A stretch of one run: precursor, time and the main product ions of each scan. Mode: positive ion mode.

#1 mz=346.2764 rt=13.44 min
75.026 [100]
89.041 [5]
93.036 [9]
117.073 [15]
242.230 [5]
286.219 [64]
287.221 [7]
304.230 [25]

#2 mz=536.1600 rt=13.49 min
73.047 [22]
149.045 [69]
167.055 [6]
221.084 [16]
223.063 [6]
281.051 [100]
282.051 [12]
299.062 [60]
344.975 [6]

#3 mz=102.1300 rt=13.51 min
58.065 [3]
59.060 [30]
74.096 [12]
95.974 [3]
102.128 [100]

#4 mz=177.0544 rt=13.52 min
86.049 [5]
120.081 [10]
149.023 [100]

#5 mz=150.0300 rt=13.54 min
59.049 [60]
73.065 [100]
102.117 [6]
121.029 [17]
150.026 [14]

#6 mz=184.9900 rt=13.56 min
69.045 [20]
75.026 [27]
143.063 [58]
167.100 [100]
169.079 [9]

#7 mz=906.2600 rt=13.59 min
73.047 [75]
149.045 [67]
209.012 [13]
221.084 [100]
225.042 [32]
227.022 [11]
239.094 [17]
268.979 [13]
281.051 [48]
285.010 [37]
299.062 [32]
341.017 [62]
355.069 [50]
359.027 [43]

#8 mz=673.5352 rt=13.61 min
75.026 [100]
93.037 [4]
117.073 [32]
286.219 [22]
304.231 [11]
328.268 [5]

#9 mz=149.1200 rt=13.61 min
59.049 [55]
73.065 [100]
74.996 [4]
121.028 [8]

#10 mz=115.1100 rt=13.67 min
58.065 [50]
69.070 [57]
69.100 [50]
74.096 [60]
75.026 [100]
88.075 [47]
109.067 [49]

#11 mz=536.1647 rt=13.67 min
73.047 [20]
149.045 [56]
221.086 [8]
223.064 [6]
225.044 [4]
281.051 [100]
282.052 [6]
299.061 [34]
344.974 [7]

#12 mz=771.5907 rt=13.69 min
149.045 [48]
286.219 [6]
328.266 [15]
360.238 [100]
361.238 [12]

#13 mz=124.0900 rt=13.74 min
83.060 [3]
124.087 [100]

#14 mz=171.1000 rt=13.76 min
72.044 [18]
75.102 [3]
89.071 [26]
171.099 [100]

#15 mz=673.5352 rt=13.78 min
75.026 [100]
93.037 [6]
117.073 [30]
286.219 [25]
304.231 [10]
328.266 [6]

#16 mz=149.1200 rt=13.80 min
59.049 [62]
65.096 [7]
73.065 [100]
92.874 [7]
104.901 [7]
121.028 [55]
136.826 [7]

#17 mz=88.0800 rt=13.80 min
68.117 [15]
70.065 [100]
78.487 [16]

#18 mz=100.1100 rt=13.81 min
55.054 [5]
59.061 [100]
60.045 [4]
83.085 [16]
100.112 [16]

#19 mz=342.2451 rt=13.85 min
63.926 [5]
73.985 [6]
75.026 [100]
79.028 [6]
81.117 [6]
117.073 [12]
156.909 [7]
301.140 [88]

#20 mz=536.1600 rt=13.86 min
73.047 [12]
83.900 [6]
98.062 [7]
149.045 [67]
221.084 [9]
255.896 [8]
281.050 [100]
299.061 [48]
330.146 [8]
344.974 [18]

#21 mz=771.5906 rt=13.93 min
149.045 [42]
286.221 [8]
328.266 [13]
360.238 [100]
361.241 [13]

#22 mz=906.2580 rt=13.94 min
73.047 [85]
149.045 [72]
209.013 [16]
221.084 [100]
225.043 [40]
239.094 [22]
268.977 [18]
281.050 [54]
285.009 [44]
299.061 [31]
341.017 [63]
342.017 [16]
355.069 [53]
359.028 [47]

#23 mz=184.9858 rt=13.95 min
69.045 [26]
75.026 [27]
143.063 [54]
167.100 [100]
169.079 [7]

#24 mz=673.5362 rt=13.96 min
75.026 [100]
93.036 [6]
117.073 [30]
286.219 [17]
304.231 [8]
328.266 [9]

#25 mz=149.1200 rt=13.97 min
59.049 [62]
73.065 [100]
121.028 [28]

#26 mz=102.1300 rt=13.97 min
58.065 [4]
59.061 [26]
60.045 [3]
74.096 [12]
102.128 [100]

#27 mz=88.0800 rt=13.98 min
50.045 [13]
50.987 [16]
70.065 [100]
71.945 [17]
73.978 [15]
75.940 [15]

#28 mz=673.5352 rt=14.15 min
75.026 [100]
93.037 [7]
117.073 [33]
286.219 [22]
304.231 [11]
328.267 [9]

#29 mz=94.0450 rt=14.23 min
53.019 [10]
62.024 [82]
71.029 [80]
78.037 [17]
82.014 [100]

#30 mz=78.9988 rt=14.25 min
53.478 [16]
54.404 [15]
56.965 [22]
61.011 [25]
63.998 [100]
64.326 [15]

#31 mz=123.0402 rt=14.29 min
56.965 [46]
61.007 [93]
70.013 [100]
77.020 [8]
79.018 [33]
86.026 [5]

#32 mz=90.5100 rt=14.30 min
56.965 [100]
61.007 [5]
65.039 [5]
70.012 [10]
72.081 [11]

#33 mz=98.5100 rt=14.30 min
56.965 [100]
61.007 [21]
70.013 [24]
71.940 [25]
72.937 [27]
74.937 [15]
78.999 [40]
79.018 [12]
81.070 [6]
87.004 [12]
88.004 [43]
90.948 [5]
97.010 [4]

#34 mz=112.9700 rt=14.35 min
56.965 [8]
60.958 [5]
71.940 [53]
72.937 [58]
76.933 [6]
79.054 [8]
79.997 [78]
80.995 [18]
81.995 [5]
84.994 [9]
89.002 [100]
90.000 [21]
99.949 [9]
100.957 [24]

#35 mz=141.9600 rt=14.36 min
56.965 [10]
61.007 [89]
70.013 [100]
77.020 [6]
79.018 [42]
100.957 [15]
113.964 [5]
118.967 [4]

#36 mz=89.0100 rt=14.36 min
70.065 [100]
71.210 [32]
72.044 [74]
79.659 [33]

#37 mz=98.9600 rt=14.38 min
56.965 [100]
61.007 [36]
70.012 [13]
72.937 [37]
78.999 [16]
81.069 [9]
88.004 [38]
90.995 [7]

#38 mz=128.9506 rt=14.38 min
71.940 [8]
76.002 [5]
77.001 [5]
83.085 [5]
85.007 [9]
109.969 [7]
111.968 [35]
112.967 [100]
126.982 [6]

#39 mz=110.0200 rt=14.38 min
56.965 [25]
61.007 [26]
68.993 [19]
70.013 [26]
71.940 [23]
72.937 [84]
77.999 [73]
78.999 [76]
79.018 [15]
82.996 [15]
87.004 [56]
88.004 [100]
90.948 [19]
98.961 [25]

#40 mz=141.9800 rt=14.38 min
56.965 [10]
61.007 [82]
70.013 [100]
77.020 [5]
79.018 [36]
100.957 [14]
113.963 [6]
118.967 [5]

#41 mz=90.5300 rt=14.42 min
56.965 [100]
61.007 [12]
70.013 [6]

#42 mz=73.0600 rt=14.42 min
52.233 [66]
55.054 [100]

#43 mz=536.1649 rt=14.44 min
73.047 [30]
104.141 [7]
128.031 [7]
149.045 [62]
221.085 [13]
281.052 [100]
282.052 [14]
287.918 [8]
299.062 [43]

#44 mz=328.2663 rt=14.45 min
75.026 [100]
93.037 [9]
98.984 [29]
117.073 [13]
190.872 [15]
208.883 [11]
218.867 [22]
236.878 [13]
245.865 [7]
246.862 [40]
264.873 [16]
286.219 [14]
304.231 [5]

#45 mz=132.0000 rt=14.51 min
72.937 [28]
75.026 [10]
78.999 [39]
79.996 [19]
83.997 [6]
88.004 [46]
89.002 [23]
95.012 [5]
98.961 [9]
113.963 [42]
114.965 [8]
115.964 [100]
117.959 [47]
129.980 [5]

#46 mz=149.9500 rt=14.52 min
59.049 [57]
73.065 [100]
80.993 [7]
82.013 [9]
93.070 [10]
104.008 [26]
105.033 [9]
105.963 [12]
107.085 [5]
110.009 [19]
113.963 [28]
121.028 [27]
122.019 [22]
132.003 [64]

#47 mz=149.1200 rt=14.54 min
59.049 [53]
73.065 [100]
82.017 [9]
87.028 [18]
96.033 [39]
104.009 [13]
105.033 [6]
105.039 [18]
105.963 [6]
121.028 [23]
122.019 [10]
130.966 [7]
132.004 [34]
145.017 [11]

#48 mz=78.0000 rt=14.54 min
50.907 [9]
56.965 [52]
63.998 [100]

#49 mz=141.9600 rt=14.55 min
56.942 [11]
56.965 [10]
61.007 [71]
67.935 [4]
70.013 [100]
79.018 [34]
97.969 [17]
100.957 [12]
102.013 [9]
108.961 [13]
113.964 [29]
126.972 [10]

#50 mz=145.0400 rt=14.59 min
62.929 [17]
84.960 [22]
100.076 [13]
103.955 [100]
104.008 [44]
121.966 [34]
122.019 [38]
131.962 [6]
136.035 [5]

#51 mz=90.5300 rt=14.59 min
56.965 [100]
61.007 [8]
65.038 [4]
70.012 [10]
72.081 [8]
72.937 [4]

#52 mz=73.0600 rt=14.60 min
52.496 [69]
52.549 [61]
54.186 [62]
55.970 [60]
56.050 [100]

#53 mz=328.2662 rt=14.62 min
75.026 [83]
93.036 [8]
98.984 [44]
117.073 [10]
172.862 [8]
190.872 [27]
208.883 [29]
218.867 [49]
236.878 [29]
246.862 [100]
264.872 [40]
286.220 [10]

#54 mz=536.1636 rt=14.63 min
60.043 [5]
68.930 [5]
73.047 [11]
149.044 [62]
221.084 [9]
263.804 [7]
281.051 [100]
281.709 [7]
282.050 [10]
299.062 [48]
344.977 [12]
378.977 [7]
432.412 [8]
458.274 [8]

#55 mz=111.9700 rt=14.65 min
56.965 [100]
61.007 [65]
67.054 [15]
70.013 [81]
70.942 [34]
71.940 [15]
78.999 [47]
79.018 [40]
79.996 [43]
83.997 [7]
88.004 [66]
89.002 [62]
98.961 [15]
100.957 [12]

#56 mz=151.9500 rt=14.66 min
59.049 [4]
70.942 [19]
73.065 [100]
78.999 [7]
88.004 [7]
89.060 [58]
93.070 [5]
107.085 [5]
110.009 [5]
111.968 [52]
113.964 [10]
115.964 [11]
117.091 [18]
135.101 [39]

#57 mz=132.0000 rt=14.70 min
72.937 [99]
73.065 [7]
75.026 [12]
78.999 [35]
79.997 [16]
88.004 [46]
89.002 [17]
90.948 [8]
98.961 [8]
113.964 [100]
114.966 [12]
115.964 [80]
117.959 [37]
127.979 [7]

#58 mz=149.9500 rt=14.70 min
59.049 [63]
73.065 [100]
80.992 [10]
93.070 [7]
99.003 [7]
104.009 [30]
105.033 [11]
105.963 [13]
110.009 [12]
113.964 [23]
121.028 [34]
122.019 [28]
130.966 [8]
132.004 [73]

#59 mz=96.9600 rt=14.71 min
56.050 [33]
56.965 [100]
69.033 [12]
70.942 [38]
71.940 [12]
72.937 [5]
77.001 [21]
79.054 [13]
81.999 [4]
86.006 [14]
88.952 [6]

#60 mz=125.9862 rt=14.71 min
56.965 [6]
67.935 [9]
79.054 [5]
81.033 [5]
81.070 [11]
84.937 [8]
84.960 [100]
85.945 [8]
108.962 [12]
109.028 [5]
109.102 [5]

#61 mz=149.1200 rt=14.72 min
59.049 [59]
73.065 [100]
80.992 [6]
87.028 [7]
89.940 [9]
96.033 [18]
104.008 [22]
105.032 [7]
105.039 [11]
105.963 [12]
121.028 [36]
122.019 [20]
130.966 [15]
132.003 [58]

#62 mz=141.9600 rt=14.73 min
56.942 [43]
60.044 [5]
61.007 [74]
70.013 [100]
72.937 [19]
79.018 [33]
82.014 [6]
97.969 [56]
100.956 [15]
102.013 [21]
108.961 [10]
113.963 [96]
120.023 [7]
126.972 [6]

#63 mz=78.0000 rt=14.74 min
51.936 [9]
56.965 [55]
58.505 [10]
58.571 [11]
61.011 [24]
63.998 [100]

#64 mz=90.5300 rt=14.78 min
56.965 [100]
61.007 [9]
70.013 [14]
72.081 [8]

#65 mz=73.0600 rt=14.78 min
56.050 [100]
56.211 [78]
66.061 [69]
68.659 [77]

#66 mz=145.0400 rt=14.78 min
60.987 [4]
62.929 [17]
84.960 [41]
100.076 [18]
103.955 [100]
104.009 [66]
121.966 [33]
122.019 [55]
131.962 [7]
136.035 [5]

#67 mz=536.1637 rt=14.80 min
57.059 [5]
73.047 [30]
90.125 [6]
113.891 [7]
149.045 [74]
167.055 [9]
221.082 [11]
237.121 [7]
281.050 [100]
282.050 [8]
299.062 [45]
385.886 [7]
511.743 [8]
520.118 [9]

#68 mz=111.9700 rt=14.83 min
56.965 [100]
61.007 [64]
67.054 [21]
70.013 [92]
70.942 [26]
71.940 [16]
78.999 [44]
79.018 [30]
79.997 [34]
88.004 [61]
89.002 [52]
95.086 [10]
98.961 [15]
100.957 [12]

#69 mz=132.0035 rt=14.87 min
72.937 [100]
73.065 [5]
75.026 [9]
78.999 [18]
79.997 [9]
88.004 [23]
89.002 [12]
90.948 [9]
113.964 [84]
114.965 [7]
115.964 [46]
117.959 [23]
127.979 [6]

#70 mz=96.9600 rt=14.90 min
55.054 [5]
56.050 [24]
56.965 [100]
67.996 [4]
69.033 [6]
69.045 [5]
70.942 [30]
70.980 [4]
71.940 [6]
72.937 [4]
77.001 [21]
79.054 [14]
86.006 [6]
88.952 [13]

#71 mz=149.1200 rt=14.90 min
59.049 [54]
73.065 [100]
87.028 [9]
89.940 [12]
96.033 [21]
104.009 [20]
105.032 [7]
105.039 [7]
105.963 [10]
113.963 [7]
121.028 [35]
122.019 [18]
130.966 [17]
132.003 [53]

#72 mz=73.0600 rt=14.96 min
50.607 [52]
55.054 [100]
58.757 [63]

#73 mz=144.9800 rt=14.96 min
60.987 [4]
62.929 [16]
84.960 [55]
100.076 [17]
103.956 [100]
104.009 [76]
104.951 [4]
121.966 [33]
122.019 [64]
131.962 [7]
136.035 [8]

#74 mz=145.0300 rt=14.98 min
62.929 [17]
84.960 [43]
100.076 [24]
103.955 [100]
104.009 [77]
104.951 [5]
121.966 [34]
122.019 [68]
131.962 [7]
136.035 [8]

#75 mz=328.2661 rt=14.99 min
75.026 [100]
93.037 [9]
98.984 [66]
117.073 [14]
190.872 [26]
208.883 [26]
218.867 [38]
236.877 [23]
246.862 [70]
264.872 [34]
286.220 [13]
304.230 [8]

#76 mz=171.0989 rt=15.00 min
72.937 [23]
88.952 [10]
89.940 [25]
96.961 [22]
99.948 [7]
109.958 [8]
112.956 [21]
113.963 [11]
128.950 [47]
129.960 [12]
130.008 [16]
130.966 [100]
148.977 [9]
171.099 [17]

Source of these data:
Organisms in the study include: Bacteria, Fungi
MS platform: Q Exactive Plus
Preparation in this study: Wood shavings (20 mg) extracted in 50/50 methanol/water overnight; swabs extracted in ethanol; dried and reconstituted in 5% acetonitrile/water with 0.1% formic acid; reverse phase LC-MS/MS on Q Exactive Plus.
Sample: method: reverse phase LC-MS/MS, Q Exactive Plus; material: surface swab extract (ethanol) of wetted wood coupon; extract: ethanol swab extract
Study: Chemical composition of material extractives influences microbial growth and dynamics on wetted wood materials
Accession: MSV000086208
